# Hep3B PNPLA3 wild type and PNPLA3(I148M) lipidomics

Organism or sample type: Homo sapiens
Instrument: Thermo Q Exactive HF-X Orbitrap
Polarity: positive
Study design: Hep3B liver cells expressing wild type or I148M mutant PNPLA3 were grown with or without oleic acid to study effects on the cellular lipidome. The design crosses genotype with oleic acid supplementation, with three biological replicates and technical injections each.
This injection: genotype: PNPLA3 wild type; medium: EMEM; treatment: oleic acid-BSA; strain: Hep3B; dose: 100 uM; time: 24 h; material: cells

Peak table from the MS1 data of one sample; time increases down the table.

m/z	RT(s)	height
1012.9251	1347	2.1e6
1960.8249	1347	1.7e6
979.8984	1347	9.9e5
998.0809	1347	9.2e5
285.2422	1347	7.0e5
1364.3004	1347	6.7e5
1933.8047	1348	1.4e6
644.4943	1348	7.5e5
1092.9893	1348	6.9e5
1615.5243	1348	5.9e5
944.8997	1348	5.9e5
1018.9362	1348	5.9e6
577.5182	1348	2.3e6
214.4176	1348	7.2e5
1067.9734	1348	7.2e5
971.7052	1348	5.3e5
954.2336	1348	5.3e5
663.6287	1349	2.2e6
1907.7878	1349	1.1e6
512.3007	1349	7.3e5
1006.9610	1349	5.0e5
1028.9593	1350	6.3e6
906.8854	1350	1.0e6
551.5032	1351	5.2e5
941.8508	1352	2.6e6
992.9211	1352	1.4e6
957.8245	1352	7.2e5
826.7430	1353	1.3e6
996.9307	1356	5.5e5
998.8903	1358	9.4e5
1023.8725	1359	5.9e5
1007.8988	1360	1.5e6
1058.9677	1360	9.3e5
750.7121	1360	2.6e6
946.9158	1362	2.8e6
1047.9286	1362	1.7e6
1069.9878	1362	1.4e6
1483.3907	1362	1.2e6
981.8832	1362	1.3e6
1068.9880	1362	8.5e5
1099.0000	1362	7.5e5
1032.9515	1362	7.1e5
1263.1869	1362	7.0e5
1063.9028	1362	5.6e5
647.6332	1363	1.6e6
760.6893	1363	7.7e5
621.6194	1364	9.0e5
925.8559	1364	8.2e5
577.5185	1364	7.8e5
876.8010	1365	6.3e6
950.9111	1365	4.3e6
848.7702	1365	2.6e6
874.7862	1365	2.4e6
850.7852	1365	2.4e6
930.8486	1365	1.5e6
822.7542	1365	9.8e5
824.7682	1365	6.8e5
907.7728	1365	6.1e5
881.7567	1365	5.6e5
900.8017	1365	5.6e5
1092.9905	1365	5.6e5
1212.9892	1366	1.3e6
1436.3102	1367	2.0e6
780.7226	1367	8.7e5
1076.0143	1367	8.7e5
1414.3324	1367	5.7e5
752.7113	1367	5.4e5
894.8841	1368	1.6e6
776.7278	1369	1.2e6
1457.3748	1369	9.7e5
760.6761	1369	8.7e5
760.5836	1373	1.0e6
603.5345	1373	5.4e5
1021.9134	1374	4.7e6
1072.9837	1374	2.2e6
1037.8874	1374	1.5e6
717.6739	1374	9.6e5
1057.9918	1374	7.9e5
1056.9900	1374	6.8e5
995.8979	1376	3.8e6
1046.9688	1376	2.2e6
1011.8678	1376	1.1e6
760.6895	1376	8.3e5
1032.9814	1376	6.2e5
691.6614	1376	5.4e5
577.5185	1377	7.6e5
848.7706	1378	1.4e6
875.7883	1378	9.5e5
934.9160	1379	7.1e5
1379.3272	1379	6.3e5
969.8833	1380	1.6e6
1020.9522	1380	7.3e5
1030.9742	1386	1.5e6
761.6972	1387	4.8e5
1071.0049	1388	2.4e6
1004.9581	1390	2.2e6
1331.2499	1391	1.0e6
1241.0205	1391	5.8e5
778.7448	1394	1.1e6
948.9309	1395	1.1e6
978.9422	1396	1.2e6
1044.9897	1400	3.9e6
808.7538	1402	9.2e5
438.2273	1402	5.1e5
1492.3723	1402	2.4e6
779.7393	1402	1.2e6
757.6844	1402	9.4e5
1104.0453	1402	8.9e5
1470.3952	1402	8.1e5
760.6759	1402	7.3e5
1514.4361	1402	6.8e5
758.6774	1402	5.7e5
243.2111	1402	5.0e5
259.2421	1402	4.8e5
509.4750	1403	5.5e5
1281.0525	1404	1.8e6
1018.9735	1406	4.5e6
992.9575	1412	3.1e6
1099.0353	1418	5.7e5
369.3514	1419	1.8e6
1399.3123	1424	5.5e5
1073.0210	1430	6.9e5
271.1515	1433	1.7e6
760.6763	1437	6.5e5
663.6395	1439	6.8e5
369.3514	1443	5.6e6
1543.4846	1443	2.7e6
780.7588	1443	2.5e6
285.1308	1447	5.3e5
717.6119	1457	9.5e5
760.6896	1459	8.8e5
369.3514	1463	2.5e6
1491.4527	1463	6.9e5
234.0972	1483	1.2e6
874.7851	1491	1.2e6
369.3512	1491	5.7e5
986.8831	1495	5.6e5
567.4768	1495	5.0e5
876.8007	1496	3.3e6
878.8110	1496	9.5e5
930.8472	1496	8.4e5
905.8334	1496	6.3e5
907.7727	1496	4.9e5
504.0408	1499	7.0e5
760.6757	1499	5.9e5
729.6589	1500	2.4e6
1027.9114	1500	8.6e5
441.2975	1500	5.8e5
213.0871	1501	1.6e6
217.1046	1501	1.3e6
708.6087	1501	6.3e5
215.1253	1501	5.7e5
294.9390	1502	1.4e6
362.9264	1502	1.2e6
430.9140	1502	1.1e6
498.9014	1502	5.8e5
226.9516	1503	4.7e6
288.9221	1503	1.2e6
242.9256	1503	8.2e5
356.9095	1503	5.5e5
340.9320	1503	5.0e5
424.8968	1503	4.9e5
249.1548	1504	9.2e5
272.9445	1504	8.9e5
220.9348	1504	7.6e5
230.1240	1505	1.7e6
211.0929	1505	5.9e5
205.0749	1508	6.8e5
265.1324	1508	5.6e5
246.1014	1509	3.0e6
227.0703	1510	4.3e6
285.2172	1510	5.5e5
316.0017	1512	7.4e5
208.0394	1516	1.9e6
760.5847	1594	9.0e5
786.6005	1594	5.0e5
226.0119	1596	9.3e5
